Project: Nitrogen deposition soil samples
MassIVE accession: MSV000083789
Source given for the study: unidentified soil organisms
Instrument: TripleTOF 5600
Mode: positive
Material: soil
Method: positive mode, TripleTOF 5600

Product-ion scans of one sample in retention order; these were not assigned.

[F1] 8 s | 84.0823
41.0409 ... 7, 41.0447 ... 27, 42.0372 ... 100, 43.0575 ... 14

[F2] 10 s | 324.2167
46.0710 ... 100, 57.0733 ... 6, 149.0321 ... 63, 149.0500 ... 21

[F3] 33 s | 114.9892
41.0410 ... 16, 56.9658 ... 5, 68.9845 ... 100, 78.9877 ... 11

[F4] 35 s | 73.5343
40.9917 ... 10, 43.0199 ... 11, 49.9898 ... 100, 50.9916 ... 16

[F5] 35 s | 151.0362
66.0206 ... 14, 68.9837 ... 100, 82.0136 ... 3, 86.9933 ... 10, 110.0093 ... 11, 114.9872 ... 11

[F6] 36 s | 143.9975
40.9739 ... 14, 56.9681 ... 3, 71.9535 ... 17, 84.9609 ... 100

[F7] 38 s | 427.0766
98.9758 ... 53, 110.9761 ... 18, 124.9891 ... 13, 140.9863 ... 14, 143.0015 ... 16, 158.9965 ... 34, 170.9956 ... 27, 182.9964 ... 100, 201.0079 ... 32, 243.0172 ... 94, 261.0288 ... 79, 321.0516 ... 30, 381.0695 ... 61, 427.0767 ... 77

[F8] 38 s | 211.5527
56.9659 ... 14, 68.9661 ... 14, 73.0291 ... 9, 85.0285 ... 9, 97.0290 ... 12, 98.9757 ... 100, 110.9757 ... 27, 124.9918 ... 7, 127.0382 ... 6, 136.9884 ... 8, 158.9963 ... 30, 170.9964 ... 9, 182.9973 ... 7, 201.0051 ... 5

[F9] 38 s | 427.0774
98.9750 ... 48, 110.9750 ... 8, 124.9905 ... 8, 140.9854 ... 14, 143.0017 ... 15, 158.9955 ... 34, 170.9951 ... 28, 182.9957 ... 84, 201.0060 ... 32, 243.0164 ... 86, 261.0264 ... 100, 321.0482 ... 25, 381.0674 ... 54, 427.0745 ... 62

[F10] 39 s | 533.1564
85.0288 ... 6, 158.9980 ... 9, 182.0348 ... 12, 182.9968 ... 6, 191.0390 ... 14, 200.0456 ... 7, 219.0158 ... 9, 243.0170 ... 11, 261.0287 ... 15, 272.0673 ... 19, 281.0704 ... 31, 362.0970 ... 100, 381.0690 ... 21, 441.0870 ... 6

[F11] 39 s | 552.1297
134.9846 ... 18, 149.9920 ... 44, 164.9989 ... 20, 168.0041 ... 18, 180.0016 ... 100, 191.0375 ... 21, 201.0094 ... 63, 210.0115 ... 38, 231.0138 ... 26, 240.0206 ... 88, 270.0319 ... 62, 291.0396 ... 83, 321.0515 ... 18, 381.0719 ... 76

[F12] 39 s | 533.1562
85.0288 ... 8, 158.9962 ... 11, 170.9959 ... 7, 182.0327 ... 14, 191.0387 ... 17, 200.0425 ... 8, 219.0170 ... 9, 243.0161 ... 8, 261.0283 ... 17, 272.0654 ... 21, 281.0712 ... 38, 362.0965 ... 100, 381.0710 ... 23, 441.0978 ... 7

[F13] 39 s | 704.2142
182.0335 ... 5, 191.0390 ... 8, 200.0463 ... 4, 261.0289 ... 3, 272.0672 ... 16, 279.0381 ... 4, 281.0710 ... 31, 321.0506 ... 3, 362.0993 ... 100, 381.0722 ... 9, 441.0924 ... 7, 533.1563 ... 28

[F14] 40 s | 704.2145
182.0344 ... 4, 191.0397 ... 8, 272.0676 ... 20, 281.0728 ... 28, 362.0991 ... 100, 381.0801 ... 10, 441.0922 ... 4, 533.1564 ... 45, 533.6599 ... 11, 704.2192 ... 5

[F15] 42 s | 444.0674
98.9760 ... 32, 110.9766 ... 8, 140.9883 ... 7, 143.0015 ... 8, 158.9962 ... 43, 170.9982 ... 16, 182.9970 ... 35, 201.0072 ... 24, 243.0194 ... 37, 261.0278 ... 58, 282.0162 ... 26, 321.0524 ... 11, 381.0694 ... 30, 444.0653 ... 100

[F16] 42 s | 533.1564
97.0274 ... 17, 127.0327 ... 11, 158.9976 ... 21, 182.9927 ... 17, 191.0371 ... 22, 243.0214 ... 11, 261.0318 ... 16, 279.0446 ... 12, 281.0700 ... 40, 321.0494 ... 13, 362.0944 ... 100, 381.0657 ... 38, 441.0977 ... 19, 533.1522 ... 13

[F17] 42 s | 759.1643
170.9882 ... 8, 243.0175 ... 17, 261.0296 ... 13, 321.0502 ... 9, 381.0708 ... 67, 417.0470 ... 51, 417.0629 ... 21, 441.0912 ... 36, 454.1353 ... 6, 603.1327 ... 17, 723.1520 ... 11, 723.1838 ... 100, 723.2136 ... 54, 759.1679 ... 73

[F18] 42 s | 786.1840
261.0332 ... 9, 282.0142 ... 6, 321.0462 ... 3, 365.1124 ... 4, 381.0459 ... 3, 381.0723 ... 11, 441.0992 ... 5, 444.0666 ... 100, 723.1625 ... 8, 723.1984 ... 19, 786.1765 ... 37

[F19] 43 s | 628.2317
85.0291 ... 27, 109.0275 ... 4, 145.0467 ... 13, 145.0557 ... 13, 163.0615 ... 83, 285.0116 ... 31, 325.1078 ... 33, 360.1530 ... 100

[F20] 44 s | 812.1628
85.0299 ... 8, 145.0512 ... 15, 163.0588 ... 6, 325.1219 ... 4, 365.1092 ... 11, 366.1063 ... 4, 381.0758 ... 22, 417.0475 ... 5, 417.0619 ... 9, 527.1559 ... 16, 723.1801 ... 24, 759.1740 ... 100

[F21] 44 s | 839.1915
362.0906 ... 12, 365.1065 ... 32, 381.0666 ... 45, 417.0533 ... 17, 441.0815 ... 13, 444.0581 ... 20, 444.0811 ... 42, 723.1495 ... 11, 723.1714 ... 11, 723.1993 ... 92, 759.1262 ... 17, 759.1682 ... 100, 786.1779 ... 47, 786.2164 ... 23

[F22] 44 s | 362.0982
85.0282 ... 37, 97.0265 ... 24, 98.9752 ... 35, 158.9945 ... 74, 170.9952 ... 61, 182.0319 ... 39, 182.9946 ... 48, 191.0370 ... 58, 201.0057 ... 30, 219.0149 ... 54, 243.0174 ... 100, 261.0300 ... 83, 272.0617 ... 42, 281.0698 ... 59

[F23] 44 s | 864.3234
145.0472 ... 5, 163.0609 ... 13, 204.0896 ... 9, 325.1131 ... 100, 343.1337 ... 8, 360.1460 ... 6, 365.1129 ... 16, 505.1518 ... 14, 522.2070 ... 55

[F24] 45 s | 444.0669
98.9758 ... 53, 124.9912 ... 11, 142.9991 ... 11, 158.9950 ... 61, 170.9965 ... 25, 182.9969 ... 54, 201.0088 ... 18, 221.9937 ... 11, 243.0210 ... 77, 261.0297 ... 59, 282.0158 ... 38, 321.0532 ... 31, 381.0671 ... 28, 444.0641 ... 100

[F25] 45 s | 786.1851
243.0143 ... 7, 261.0280 ... 14, 263.9948 ... 3, 282.0119 ... 9, 321.0435 ... 7, 365.1163 ... 3, 381.0704 ... 11, 381.0862 ... 7, 441.0882 ... 10, 444.0671 ... 100, 444.1006 ... 4, 723.1866 ... 12, 786.1756 ... 29

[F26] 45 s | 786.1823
261.0374 ... 7, 282.0059 ... 7, 321.0609 ... 3, 365.0984 ... 7, 381.0671 ... 14, 444.0649 ... 100, 723.1825 ... 13, 723.2198 ... 13, 786.1845 ... 18

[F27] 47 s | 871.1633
163.0625 ... 6, 346.0245 ... 9, 365.0967 ... 17, 365.1053 ... 79, 444.0604 ... 10, 444.0783 ... 10, 466.0503 ... 64, 466.0769 ... 5, 528.1625 ... 21, 529.0401 ... 100, 529.1442 ... 26, 529.1653 ... 11, 808.1564 ... 78

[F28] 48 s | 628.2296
127.0335 ... 5, 127.0449 ... 9, 145.0531 ... 48, 163.0603 ... 82, 180.0857 ... 15, 269.0900 ... 19, 282.0293 ... 8, 286.1111 ... 39, 325.1220 ... 12, 360.1479 ... 100

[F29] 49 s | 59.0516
41.0397 ... 5, 42.0150 ... 15, 43.0206 ... 100

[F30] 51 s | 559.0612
220.9391 ... 5, 256.9865 ... 5, 298.9782 ... 20, 316.9839 ... 34, 365.1052 ... 21, 365.1269 ... 3, 381.0886 ... 5, 444.0607 ... 7, 479.0430 ... 100

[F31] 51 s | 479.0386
136.9239 ... 12, 158.9913 ... 8, 170.9972 ... 10, 182.9984 ... 3, 196.9497 ... 14, 201.0022 ... 6, 208.9480 ... 19, 243.0186 ... 15, 256.9639 ... 19, 298.9680 ... 22, 316.9788 ... 7, 316.9945 ... 37, 479.0342 ... 100

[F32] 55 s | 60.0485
42.0377 ... 100, 43.0209 ... 30, 44.0165 ... 12, 44.0528 ... 4, 60.0495 ... 3

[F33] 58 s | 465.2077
98.0612 ... 8, 99.0426 ... 5, 116.0689 ... 9, 188.0889 ... 7, 218.0832 ... 5, 238.1065 ... 5, 250.1012 ... 23, 303.1533 ... 100, 465.2142 ... 83

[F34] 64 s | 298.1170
46.0704 ... 5, 194.0692 ... 34, 206.9169 ... 15, 208.0827 ... 5, 282.0645 ... 100, 298.1151 ... 27

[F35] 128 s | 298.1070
71.0598 ... 8, 75.0285 ... 4, 119.0379 ... 13, 136.0604 ... 100, 145.0361 ... 12, 149.0412 ... 9, 177.0393 ... 6, 180.0420 ... 6, 194.0647 ... 30, 266.0990 ... 20, 266.1059 ... 12, 280.0963 ... 6, 282.0553 ... 8

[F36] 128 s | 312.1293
46.0698 ... 11, 122.0336 ... 47, 133.0538 ... 6, 149.0428 ... 20, 163.0578 ... 21, 166.0765 ... 4, 191.0553 ... 23, 208.0837 ... 100, 280.1070 ... 98, 312.1290 ... 79

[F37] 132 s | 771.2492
426.0967 ... 19, 743.2516 ... 99, 753.2390 ... 100

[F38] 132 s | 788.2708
455.1214 ... 4, 599.1622 ... 6, 753.2278 ... 23, 771.1989 ... 7, 771.2440 ... 100, 771.2931 ... 16

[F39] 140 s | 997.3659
177.0726 ... 9, 997.3771 ... 100

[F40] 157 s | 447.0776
132.1033 ... 97, 149.0231 ... 8, 207.0310 ... 28, 322.0584 ... 38, 402.0167 ... 100, 402.0348 ... 21, 411.2054 ... 3

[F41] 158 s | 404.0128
84.9596 ... 4, 123.0844 ... 14, 132.1014 ... 100, 133.1027 ... 5, 189.1262 ... 14, 192.9677 ... 12, 207.1373 ... 39, 225.1499 ... 6, 324.0490 ... 7, 386.2004 ... 4, 404.0085 ... 56

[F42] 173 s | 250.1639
46.0686 ... 100, 55.9334 ... 10, 84.9612 ... 17, 95.0849 ... 4, 138.0710 ... 22, 215.1323 ... 20

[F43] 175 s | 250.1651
46.0672 ... 100, 55.9358 ... 11, 68.9632 ... 6, 72.9386 ... 26, 83.0835 ... 14, 84.9593 ... 31, 91.0561 ... 29, 93.0662 ... 7, 102.9470 ... 4, 116.9651 ... 8, 119.0872 ... 8, 129.0720 ... 34, 156.0802 ... 5, 197.0656 ... 16

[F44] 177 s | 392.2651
43.0213 ... 2, 87.0447 ... 52, 149.0231 ... 6, 150.0252 ... 2, 306.2340 ... 10, 392.2627 ... 100

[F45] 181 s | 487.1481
158.9946 ... 6, 261.0834 ... 55, 321.0966 ... 69, 321.1211 ... 11, 339.1110 ... 28, 441.1308 ... 48, 441.1505 ... 100

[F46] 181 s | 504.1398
98.9751 ... 10, 158.9973 ... 13, 261.0826 ... 49, 262.0797 ... 4, 321.1089 ... 70, 441.1207 ... 26, 441.1438 ... 100, 441.1689 ... 11

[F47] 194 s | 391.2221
71.0907 ... 7, 93.0717 ... 15, 121.0655 ... 57, 136.0533 ... 7, 146.0637 ... 5, 149.0230 ... 100, 151.0756 ... 32, 151.0850 ... 8, 164.0701 ... 63, 314.1432 ... 44

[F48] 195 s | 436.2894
43.0228 ... 4, 46.0671 ... 2, 87.0451 ... 32, 136.0394 ... 3, 137.0628 ... 5, 149.0270 ... 4, 178.0505 ... 2, 205.0795 ... 3, 231.0891 ... 1, 238.0720 ... 3, 350.2545 ... 14, 390.1734 ... 4, 436.2941 ... 100

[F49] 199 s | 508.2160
121.0660 ... 10, 145.0319 ... 7, 153.0197 ... 41, 177.0547 ... 8, 179.0322 ... 10, 179.0372 ... 14, 195.0521 ... 8, 213.0481 ... 39, 339.0862 ... 100, 397.1098 ... 8, 397.1309 ... 80, 401.1085 ... 12, 415.1367 ... 43, 419.1438 ... 16

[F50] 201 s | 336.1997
46.0678 ... 100, 67.0583 ... 4, 83.0482 ... 13, 84.9592 ... 23, 101.0613 ... 69, 115.0400 ... 5, 140.9167 ... 23, 187.0820 ... 13, 215.9357 ... 51, 295.1935 ... 8, 336.2007 ... 41

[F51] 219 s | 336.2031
46.0684 ... 100, 69.0370 ... 7, 80.0515 ... 6, 89.0407 ... 3, 105.0674 ... 5, 119.0695 ... 11, 160.0749 ... 4, 308.0664 ... 9

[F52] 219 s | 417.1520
46.0703 ... 12, 147.0438 ... 42, 167.0715 ... 67, 191.0674 ... 90, 213.1211 ... 13, 220.1290 ... 71, 245.1023 ... 41, 307.0865 ... 30, 311.0134 ... 46, 371.2408 ... 100

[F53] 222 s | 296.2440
45.0383 ... 10, 46.0692 ... 100, 81.0700 ... 4, 89.0593 ... 12, 133.0863 ... 4, 145.1254 ... 6, 149.0239 ... 6, 195.1248 ... 10, 217.0164 ... 5, 251.1772 ... 20, 251.1932 ... 5, 296.2463 ... 11

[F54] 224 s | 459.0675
285.0358 ... 4, 313.0385 ... 16, 314.0411 ... 5, 315.0208 ... 9, 330.0337 ... 10, 345.0612 ... 100, 424.9899 ... 4, 425.0184 ... 65

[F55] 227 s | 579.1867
121.0301 ... 9, 145.0299 ... 24, 147.0425 ... 27, 151.0395 ... 36, 177.0545 ... 26, 221.0782 ... 10, 251.0905 ... 22, 281.0862 ... 28, 301.1402 ... 48, 311.0914 ... 42, 341.1030 ... 100, 561.1521 ... 9, 561.2114 ... 9, 579.1945 ... 22

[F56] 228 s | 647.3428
249.1358 ... 24, 305.2139 ... 25, 343.2255 ... 23, 382.0636 ... 16, 385.2479 ... 24, 403.2618 ... 68, 421.2698 ... 34, 565.2993 ... 19, 583.2842 ... 15, 583.3203 ... 100, 583.3643 ... 37, 584.2397 ... 15, 585.3259 ... 50, 629.3312 ... 46

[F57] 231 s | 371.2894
73.0485 ... 71, 129.0551 ... 7, 149.0442 ... 9, 248.9873 ... 7, 250.9707 ... 38, 261.0737 ... 17, 265.0191 ... 14, 266.9993 ... 100, 268.9721 ... 14, 273.1826 ... 13, 281.0502 ... 22, 308.2196 ... 21, 353.1007 ... 7, 355.0684 ... 48

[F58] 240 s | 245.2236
46.0682 ... 13, 55.9371 ... 6, 72.9386 ... 82, 81.0720 ... 7, 84.9621 ... 6, 95.0856 ... 13, 102.9477 ... 7, 113.9636 ... 100, 115.0377 ... 7, 116.9640 ... 13, 128.9475 ... 28, 147.1188 ... 6, 155.0046 ... 18, 167.1403 ... 7

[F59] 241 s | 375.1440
127.8866 ... 16, 157.1072 ... 27, 165.0580 ... 19, 193.0529 ... 40, 219.0983 ... 40, 219.1134 ... 29, 228.8785 ... 22, 237.1129 ... 100, 243.0680 ... 17, 247.0890 ... 23, 265.0999 ... 18, 285.0759 ... 30, 303.0888 ... 19, 375.1395 ... 17

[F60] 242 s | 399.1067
271.0687 ... 5, 279.0849 ... 2, 283.0631 ... 2, 284.0305 ... 2, 284.0431 ... 2, 297.0431 ... 5, 299.0448 ... 13, 299.0644 ... 4, 313.0570 ... 2, 325.1141 ... 7, 327.0476 ... 9, 339.0759 ... 3, 381.1368 ... 3, 399.1078 ... 100
